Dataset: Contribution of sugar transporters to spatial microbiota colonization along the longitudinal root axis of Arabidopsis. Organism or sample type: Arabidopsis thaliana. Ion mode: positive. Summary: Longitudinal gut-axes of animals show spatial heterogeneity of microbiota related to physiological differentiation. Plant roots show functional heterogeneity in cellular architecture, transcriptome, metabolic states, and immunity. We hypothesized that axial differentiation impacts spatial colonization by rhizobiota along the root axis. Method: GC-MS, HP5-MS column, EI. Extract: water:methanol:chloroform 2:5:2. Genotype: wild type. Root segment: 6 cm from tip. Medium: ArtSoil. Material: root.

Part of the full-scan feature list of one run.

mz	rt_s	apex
129.054	1079	6.9e3
111.042	1079	3.2e3
217.096	1080	6.7e3
331.151	1080	4.0e3
292.129	1083	5.5e3
219.113	1083	3.1e3
217.100	1084	1.4e4
204.096	1084	1.1e4
305.137	1084	4.5e3
375.141	1084	3.6e3
239.175	1084	7.7e3
78.023	1086	5.7e3
400.980	1087	2.7e4
266.997	1087	2.5e4
326.964	1087	2.0e4
324.983	1087	1.6e4
399.000	1087	1.2e4
279.066	1087	7.8e3
534.965	1087	7.6e3
267.997	1087	6.9e3
327.963	1087	5.9e3
299.063	1087	5.8e3
268.992	1087	5.4e3
145.084	1087	4.7e3
225.043	1087	4.5e3
359.058	1087	4.5e3
191.025	1087	4.5e3
328.961	1087	4.4e3
532.982	1087	3.9e3
384.959	1087	3.5e3
563.066	1087	3.0e3
282.194	1087	2.8e3
149.053	1087	2.4e4
331.151	1087	2.2e4
369.115	1087	1.6e4
265.021	1087	1.2e4
474.995	1087	1.1e4
460.948	1087	1.0e4
259.113	1087	9.1e3
458.966	1087	7.8e3
489.050	1087	7.6e3
205.050	1087	7.4e3
133.045	1087	7.2e3
339.034	1087	7.1e3
103.055	1087	5.8e3
413.048	1087	5.3e3
117.032	1087	5.2e3
248.986	1087	4.5e3
487.066	1087	3.8e3
594.931	1087	3.5e3
725.149	1087	3.5e3
224.079	1087	3.2e3
150.052	1087	2.9e3
97.027	1087	2.9e3
266.021	1087	2.8e3
217.102	1087	2.7e4
191.088	1087	2.4e4
205.098	1087	9.4e3
319.152	1087	7.3e3
305.136	1087	6.7e3
307.150	1087	6.5e3
421.198	1087	6.4e3
262.123	1087	4.7e3
189.072	1087	4.1e3
129.068	1087	3.8e3
169.065	1087	3.8e3
129.036	1087	3.6e3
204.096	1088	1.9e4
91.053	1088	7.8e3
387.134	1089	3.3e3
78.025	1095	6.3e3
117.035	1095	5.3e3
129.033	1095	2.9e3
307.150	1097	4.4e3
421.198	1097	3.4e3
191.088	1097	1.0e4
331.150	1097	8.8e3
319.152	1097	5.4e3
262.124	1097	4.5e3
305.136	1097	2.9e3
217.100	1097	1.8e4
205.102	1097	3.5e3
259.113	1097	3.4e3
331.150	1100	6.4e3
103.055	1100	4.9e3
319.151	1100	4.1e3
307.150	1100	3.9e3
332.152	1100	3.1e3
259.114	1101	3.5e3
361.160	1102	2.5e4
217.100	1102	1.9e4
182.072	1102	1.8e4
169.065	1102	1.5e4
183.079	1102	1.1e4
191.088	1102	1.0e4
283.112	1102	6.2e3
189.072	1102	5.4e3
218.103	1102	5.1e3
271.112	1102	4.7e3
243.117	1102	4.5e3
117.035	1102	3.7e3
133.013	1102	3.3e3
133.047	1102	3.1e3
129.069	1102	4.7e3
257.097	1102	3.6e3
129.035	1102	3.1e3
94.041	1102	2.9e3
331.151	1104	5.6e3
197.060	1104	5.5e3
270.105	1104	3.2e3
299.066	1106	2.3e4
387.135	1106	1.9e4
389.122	1106	8.7e3
343.150	1106	3.3e3
749.268	1106	3.2e3
305.136	1106	3.1e3
433.197	1106	2.9e3
133.044	1106	2.9e3
204.096	1107	1.3e4
105.032	1108	2.1e4
179.049	1108	3.8e3
77.028	1108	7.2e3
221.080	1111	1.4e4
295.097	1111	6.9e3
369.115	1111	5.0e3
341.012	1111	2.8e3
204.096	1112	8.2e3
361.163	1112	3.3e3
217.093	1112	7.0e3
361.159	1112	3.0e3
217.089	1118	5.9e3
217.089	1124	6.2e3
165.124	1126	3.7e3
131.083	1128	3.1e3
221.079	1130	2.8e3
204.095	1130	1.7e4
361.159	1130	1.2e4
129.067	1131	3.0e3
169.064	1131	3.0e3
166.065	1131	2.1e4
129.034	1133	2.9e3
407.164	1133	3.2e3
273.126	1133	4.1e3
289.122	1133	4.0e3
130.073	1133	3.3e3
83.083	1135	9.2e3
89.040	1135	5.2e3
61.010	1135	4.8e3
101.039	1135	3.7e3
191.087	1135	1.1e4
117.070	1135	1.1e4
97.099	1135	1.1e4
401.371	1135	9.6e3
319.149	1135	8.1e3
69.068	1135	8.1e3
103.054	1135	7.7e3
257.097	1135	7.3e3
93.035	1135	7.3e3
111.114	1135	6.6e3
129.068	1135	6.5e3
71.084	1135	5.3e3
183.079	1135	5.1e3
245.132	1135	4.7e3
85.099	1135	4.2e3
115.054	1135	4.2e3
189.072	1135	4.1e3
231.117	1135	4.1e3
91.054	1135	3.8e3
67.053	1135	3.8e3
125.130	1135	3.7e3
309.343	1135	3.3e3
81.068	1135	3.2e3
273.127	1135	1.8e4
363.175	1135	1.5e4
157.066	1135	6.8e3
155.085	1135	5.5e3
167.031	1138	3.0e3
84.079	1139	7.3e3
271.112	1139	4.1e3
361.160	1139	1.8e4
172.112	1139	9.6e3
169.065	1139	5.8e3
243.117	1139	4.6e3
129.035	1139	4.3e3
319.149	1139	4.0e3
117.033	1139	4.0e3
205.098	1140	3.6e3
219.099	1140	3.2e3
253.011	1140	2.9e3
225.043	1140	4.2e3
299.061	1140	4.2e3
149.052	1141	2.3e4
326.964	1141	2.2e4
369.114	1141	2.1e4
265.020	1141	1.3e4
398.999	1141	1.3e4
460.946	1141	1.2e4
339.032	1141	1.0e4
474.996	1141	1.0e4
279.066	1141	9.2e3
205.049	1141	8.3e3
534.963	1141	7.7e3
458.966	1141	7.1e3
359.058	1141	6.9e3
327.963	1141	6.6e3
433.076	1141	6.1e3
131.065	1141	5.2e3
328.960	1141	4.6e3
191.021	1141	4.4e3
532.980	1141	4.1e3
266.020	1141	4.0e3
594.927	1141	3.9e3
384.957	1141	3.7e3
280.066	1141	3.5e3
459.965	1141	3.5e3
224.078	1141	3.4e3
117.026	1141	3.4e3
473.017	1141	3.4e3
799.165	1141	3.3e3
150.052	1141	3.0e3
285.035	1141	2.9e3
577.113	1141	1.9e4
324.983	1141	1.8e4
489.049	1141	9.2e3
133.044	1141	6.3e3
145.084	1141	5.3e3
413.048	1141	4.6e3
248.984	1141	4.5e3
487.066	1141	4.1e3
280.069	1141	3.1e3
323.001	1141	2.9e3
325.982	1141	4.8e3
563.064	1141	3.0e3
361.161	1145	5.6e3
217.094	1145	9.0e3
361.162	1150	1.1e4
133.013	1150	3.1e3
204.096	1150	2.0e4
217.100	1150	1.8e4
331.152	1150	1.8e4
183.080	1150	1.5e4
169.065	1150	6.7e3
173.060	1150	6.5e3
191.088	1150	5.7e3
263.109	1150	3.6e3
259.113	1150	3.1e3
233.098	1150	6.8e3
189.073	1150	5.6e3
218.106	1150	5.4e3
129.035	1150	4.7e3
129.069	1150	4.6e3
219.113	1150	4.1e3
103.055	1150	4.6e3
217.089	1153	8.8e3
450.202	1153	2.8e3
371.293	1153	7.3e3
217.092	1154	8.3e3
78.027	1159	5.7e3
253.012	1160	3.3e3
361.165	1161	4.6e3
254.111	1161	4.6e3
361.162	1161	4.4e3
295.099	1164	5.1e3
369.115	1164	3.6e3
221.081	1164	9.5e3
117.069	1166	2.9e3
117.036	1168	1.7e4
397.345	1168	8.9e3
129.036	1168	7.3e3
412.367	1168	2.9e3
217.096	1168	8.5e3
361.165	1168	3.2e3
361.161	1169	4.2e3
78.030	1171	4.8e3
147.173	1171	2.9e3
217.090	1176	6.4e3
361.164	1178	3.8e3
465.315	1184	3.1e3
217.090	1187	7.1e3
405.169	1190	8.2e3
275.113	1190	2.7e4
72.039	1190	2.6e4
91.056	1190	2.5e4
101.005	1190	2.4e4
360.158	1190	2.3e4
99.026	1190	2.2e4
239.059	1190	2.2e4
115.050	1190	2.1e4
277.145	1190	2.0e4
83.014	1190	1.9e4
359.150	1190	1.8e4
433.202	1190	1.8e4
481.226	1190	1.8e4
467.211	1190	1.8e4
161.079	1190	1.7e4
102.047	1190	1.6e4
187.076	1190	1.6e4
234.103	1190	1.6e4
118.998	1190	1.4e4
381.172	1190	1.4e4
263.106	1190	1.4e4
378.165	1190	1.4e4
125.041	1190	1.3e4
114.046	1190	1.2e4
310.125	1190	1.1e4
449.200	1190	1.0e4
87.026	1190	1.0e4
376.172	1190	1.0e4
194.089	1190	9.7e3
99.057	1190	9.0e3
434.204	1190	8.9e3
87.061	1190	8.6e3
211.075	1190	8.6e3
128.061	1190	8.5e3
288.118	1190	7.5e3
421.198	1190	7.3e3
67.018	1190	6.5e3
374.336	1190	6.2e3
65.039	1190	6.0e3
71.021	1190	5.9e3
60.032	1190	5.9e3
394.176	1190	5.8e3
176.053	1190	5.5e3
195.078	1190	5.5e3
406.173	1190	5.4e3
330.145	1190	5.4e3
417.158	1190	5.4e3
240.061	1190	5.3e3
95.043	1190	5.2e3
525.235	1190	5.1e3
217.562	1190	5.0e3
392.174	1190	4.9e3
395.180	1190	4.8e3
383.168	1190	4.7e3
126.045	1190	4.6e3
168.054	1190	4.5e3
517.212	1190	4.3e3
311.119	1190	4.3e3
351.150	1190	4.1e3
100.032	1190	3.7e3
738.328	1190	3.6e3
162.079	1190	3.6e3
507.202	1190	3.4e3
680.322	1190	3.3e3
116.030	1191	2.6e4
265.107	1191	2.5e4
76.030	1191	2.5e4
377.162	1191	2.3e4
140.063	1191	2.3e4
167.057	1191	2.1e4
375.172	1191	2.0e4
202.089	1191	2.0e4
83.047	1191	2.0e4
77.024	1191	1.9e4
370.122	1191	1.8e4
335.152	1191	1.7e4
154.076	1191	1.6e4
85.042	1191	1.5e4
61.012	1191	1.5e4
379.160	1191	1.4e4
97.031	1191	1.4e4
371.120	1191	1.4e4
182.072	1191	1.4e4
111.058	1191	1.3e4
393.174	1191	1.2e4
368.158	1191	1.2e4
270.109	1191	1.2e4
343.151	1191	1.1e4
67.054	1191	1.1e4
287.112	1191	1.0e4
278.131	1191	1.0e4
301.127	1191	1.0e4
213.076	1191	9.8e3
565.264	1191	9.5e3
284.121	1191	9.0e3
235.100	1191	8.8e3
323.152	1191	8.2e3
73.331	1191	8.1e3
391.173	1191	7.9e3
380.164	1191	7.7e3
382.174	1191	6.9e3
315.124	1191	6.5e3
253.015	1191	6.4e3
344.153	1191	5.9e3
329.128	1191	5.3e3
266.024	1191	5.2e3
88.034	1191	4.7e3
459.973	1191	4.7e3
340.040	1191	4.6e3
723.305	1191	4.6e3
311.123	1191	4.5e3
407.180	1191	4.5e3
82.075	1191	4.4e3
414.056	1191	4.0e3
635.267	1191	3.9e3
168.089	1191	3.9e3
387.150	1191	3.8e3
491.054	1191	3.8e3
337.131	1191	3.7e3
399.143	1191	3.6e3
